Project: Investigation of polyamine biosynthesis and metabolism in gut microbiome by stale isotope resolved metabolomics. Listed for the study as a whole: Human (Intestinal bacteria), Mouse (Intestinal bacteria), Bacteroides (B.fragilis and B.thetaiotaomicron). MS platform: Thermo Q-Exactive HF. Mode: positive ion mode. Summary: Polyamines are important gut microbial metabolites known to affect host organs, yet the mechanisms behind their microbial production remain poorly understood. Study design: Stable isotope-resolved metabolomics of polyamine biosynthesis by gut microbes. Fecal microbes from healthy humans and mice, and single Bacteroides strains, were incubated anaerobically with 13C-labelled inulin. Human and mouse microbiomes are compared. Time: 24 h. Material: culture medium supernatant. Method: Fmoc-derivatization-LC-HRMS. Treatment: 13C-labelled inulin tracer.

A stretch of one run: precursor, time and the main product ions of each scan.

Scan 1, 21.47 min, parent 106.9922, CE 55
- 79.055:100
- 95.049:8
- 53.039:6
- 80.058:4

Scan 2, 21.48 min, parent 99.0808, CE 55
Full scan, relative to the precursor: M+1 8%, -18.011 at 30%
- 81.070:100
- 79.055:26
- 55.055:18
- 99.081:17
- 82.074:6
- 57.034:5

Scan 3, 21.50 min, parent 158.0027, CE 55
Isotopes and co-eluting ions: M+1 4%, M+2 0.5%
- 62.960:100
- 71.323:93
- 135.866:93
- 102.956:88
- 86.642:80
- 59.653:77
- 54.520:74

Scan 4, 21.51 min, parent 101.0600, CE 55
- 62.167:100
- 76.970:97
- 96.759:89
- 82.424:86
- 81.985:85
- 54.930:85
- 75.270:85
- 63.743:84
- 64.404:79

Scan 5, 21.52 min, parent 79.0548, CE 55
- 79.055:100
- 53.039:34
- 74.938:10
- 57.936:8
- 77.039:5
- 51.024:5
- 63.998:4
- 76.934:4
- 59.931:2
- 61.012:2

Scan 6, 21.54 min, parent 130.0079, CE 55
- 88.113:100
- 97.008:58
- 55.935:43
- 71.930:20
- 78.998:13
- 120.024:11
- 125.961:10
- 107.951:9
- 89.940:8
- 72.938:6
- 60.987:6
- 69.071:5

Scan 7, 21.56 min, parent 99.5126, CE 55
- 81.070:100
- 79.055:24
- 55.055:16
- 82.074:9
- 57.034:4

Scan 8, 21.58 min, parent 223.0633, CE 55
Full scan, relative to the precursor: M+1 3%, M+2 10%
- 209.011:100
- 91.058:55
- 73.047:31
- 210.012:13
- 169.034:6
- 55.935:6
- 196.976:5
- 93.037:5
- 178.971:5
- 190.999:4

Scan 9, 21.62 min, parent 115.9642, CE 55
- 80.345:100
- 83.865:98
- 91.224:86
- 75.429:84

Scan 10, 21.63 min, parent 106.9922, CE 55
- 87.793:100
- 74.290:88
- 75.968:85
- 60.863:83
- 50.819:77
- 50.517:75
- 50.669:67

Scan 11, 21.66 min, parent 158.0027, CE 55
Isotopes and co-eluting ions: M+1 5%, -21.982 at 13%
- 97.008:100
- 55.935:54
- 125.002:54
- 78.998:27
- 72.938:25
- 106.992:20
- 128.951:12
- 90.948:11
- 146.961:6
- 89.940:5
- 71.930:5
- 107.950:4

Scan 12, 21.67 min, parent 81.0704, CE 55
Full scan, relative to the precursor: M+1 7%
- 81.070:100
- 79.055:67
- 53.040:16
- 53.003:3

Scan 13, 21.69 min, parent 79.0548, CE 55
- 68.797:100
- 51.055:86
- 64.448:79
- 63.642:78
- 55.156:69

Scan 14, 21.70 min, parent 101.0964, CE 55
- 97.315:100
- 60.094:97
- 89.807:94
- 99.337:94
- 56.893:90
- 83.234:90
- 62.581:84
- 62.143:83
- 52.301:79
- 66.662:78

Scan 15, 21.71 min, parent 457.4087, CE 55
- 220.636:100
- 161.562:98
- 93.410:97
- 347.836:91
- 60.330:84
- 51.998:79

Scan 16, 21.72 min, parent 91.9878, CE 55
- 53.039:100
- 65.039:91
- 89.002:29
- 74.061:24
- 59.931:20
- 56.050:16
- 77.039:16
- 81.034:13

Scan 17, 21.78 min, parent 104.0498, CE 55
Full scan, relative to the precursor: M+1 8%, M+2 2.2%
- 104.050:100
- 95.050:13
- 53.039:10
- 77.039:1
- 51.024:1
- 81.034:1
- 97.008:1
- 96.053:1

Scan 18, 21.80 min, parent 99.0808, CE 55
- 66.891:100
- 61.884:90
- 92.130:89
- 51.573:85

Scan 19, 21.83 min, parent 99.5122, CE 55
- 81.070:100
- 79.055:28
- 55.055:18
- 82.074:9
- 57.034:5

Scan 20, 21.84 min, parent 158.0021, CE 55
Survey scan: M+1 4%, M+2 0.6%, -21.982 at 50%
- 97.008:100
- 55.935:73
- 125.003:52
- 72.938:28
- 106.992:18
- 90.948:18
- 128.951:14
- 78.998:13
- 146.961:12
- 125.961:9
- 107.951:7
- 71.930:7
- 153.956:6
- 135.945:5
- 120.024:5
- 95.049:4
- 113.964:4

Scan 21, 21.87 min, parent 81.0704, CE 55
- 58.249:100
- 53.656:94

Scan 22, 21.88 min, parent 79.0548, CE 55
- 79.055:100
- 53.039:28
- 77.039:5
- 63.998:2
- 55.019:2

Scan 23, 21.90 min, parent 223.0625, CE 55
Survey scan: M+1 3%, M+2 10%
- 209.011:100
- 91.058:64
- 73.047:35
- 169.035:13
- 207.031:12
- 210.012:11
- 214.985:9
- 93.070:5

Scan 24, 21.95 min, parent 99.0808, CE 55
- 85.678:100
- 70.533:77
- 62.292:75
- 53.171:68
- 51.574:67

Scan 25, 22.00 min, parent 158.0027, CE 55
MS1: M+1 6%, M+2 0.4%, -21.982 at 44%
- 55.935:100
- 97.008:95
- 72.938:50
- 125.002:44
- 78.998:26
- 128.951:21
- 90.948:21
- 106.992:17
- 71.930:11
- 146.961:11
- 107.951:9
- 95.050:9
- 135.945:8
- 125.961:8
- 89.940:7
- 153.955:7
- 53.039:6
- 113.964:5
- 88.969:4
- 57.071:4

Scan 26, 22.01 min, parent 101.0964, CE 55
- 93.563:100
- 79.375:87
- 78.962:87
- 50.582:79
- 57.967:78

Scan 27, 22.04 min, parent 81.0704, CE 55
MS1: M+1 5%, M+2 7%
- 81.070:100
- 79.055:72
- 53.039:16
- 54.035:14
- 65.039:4

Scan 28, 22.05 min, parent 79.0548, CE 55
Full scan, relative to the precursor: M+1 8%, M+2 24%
- 79.055:100
- 53.039:37
- 51.024:6
- 77.039:6
- 63.998:3

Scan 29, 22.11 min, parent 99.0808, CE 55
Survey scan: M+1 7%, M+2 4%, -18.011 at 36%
- 81.070:100
- 79.055:26
- 55.055:18
- 99.081:16
- 57.034:5
- 82.074:5

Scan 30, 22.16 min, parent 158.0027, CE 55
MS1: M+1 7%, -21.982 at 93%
- 95.050:100
- 53.039:77
- 57.071:34
- 72.045:28
- 55.055:26
- 69.071:20
- 57.034:17
- 61.030:17
- 80.875:16
- 85.920:15
- 110.916:14
- 85.986:13

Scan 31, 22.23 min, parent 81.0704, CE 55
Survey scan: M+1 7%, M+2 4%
- 81.070:100
- 79.055:70
- 53.039:17
- 54.035:10
- 65.039:3
- 66.047:3

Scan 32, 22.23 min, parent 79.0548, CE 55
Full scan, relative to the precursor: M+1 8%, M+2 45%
- 79.055:100
- 53.039:34
- 77.039:4
- 51.024:4
- 55.019:2

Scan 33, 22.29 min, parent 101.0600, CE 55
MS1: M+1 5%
- 79.603:100
- 76.283:99
- 79.809:97

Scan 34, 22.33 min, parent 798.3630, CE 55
- 186.849:100
- 103.929:88
- 118.835:77
- 344.064:76
- 87.981:75

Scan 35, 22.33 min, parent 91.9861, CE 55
- 57.695:100
- 58.707:99
- 63.804:93
- 53.048:81

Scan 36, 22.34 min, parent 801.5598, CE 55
- 249.001:100
- 247.072:96
- 129.935:96
- 203.203:96
- 353.154:92
- 624.339:92
- 76.104:87

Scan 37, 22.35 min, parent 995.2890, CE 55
- 614.057:100
- 525.377:80
- 831.790:73
- 543.806:71
- 772.970:68
- 240.728:68
- 132.969:66
- 127.879:64
- 201.204:64
- 122.934:59

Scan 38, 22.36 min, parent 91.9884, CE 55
- 82.632:100

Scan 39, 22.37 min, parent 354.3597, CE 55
- 206.809:100
- 296.103:88
- 271.328:87
- 53.920:75
- 52.068:73

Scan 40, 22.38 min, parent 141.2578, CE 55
- 106.064:100
- 107.170:88
- 55.352:77
- 90.604:76
- 50.893:70

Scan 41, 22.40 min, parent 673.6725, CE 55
- 525.764:100
- 454.206:93
- 74.056:74
- 156.822:73
- 51.946:63

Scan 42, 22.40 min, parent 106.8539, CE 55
- 91.989:100
- 62.599:82
- 104.024:81
- 51.621:76
- 59.058:73

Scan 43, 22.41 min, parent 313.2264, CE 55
- 136.893:100
- 112.138:97
- 79.189:96
- 55.765:95
- 71.074:94
- 74.512:94
- 66.340:89

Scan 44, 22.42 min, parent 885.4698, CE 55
- 720.524:100
- 126.791:57
- 177.554:56
- 685.116:56
- 68.870:49

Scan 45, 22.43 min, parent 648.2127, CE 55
- 160.134:100
- 463.640:96
- 120.788:93
- 124.566:89
- 214.741:83
- 193.620:82
- 132.165:82
- 52.458:80
- 52.135:77
- 58.136:72
- 83.317:69
- 54.861:69

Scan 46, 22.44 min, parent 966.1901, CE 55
- 314.246:100
- 333.157:95
- 139.732:90
- 582.172:89
- 71.129:76

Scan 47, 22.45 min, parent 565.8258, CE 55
- 476.359:100
- 325.123:79
- 139.174:72

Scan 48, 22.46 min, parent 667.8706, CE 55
- 345.205:100
- 400.126:96
- 267.810:86
- 95.052:84
- 57.014:80
- 61.917:74

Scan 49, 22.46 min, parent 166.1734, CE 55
- 159.420:100
- 148.786:92
- 119.471:89
- 106.592:87
- 71.454:81
- 80.284:80
- 50.853:72

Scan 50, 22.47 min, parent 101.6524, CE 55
- 95.037:100
- 57.049:91
- 95.334:86
- 58.751:85
- 50.004:81

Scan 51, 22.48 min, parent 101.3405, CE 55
- 62.468:100
- 90.772:100
- 56.617:93
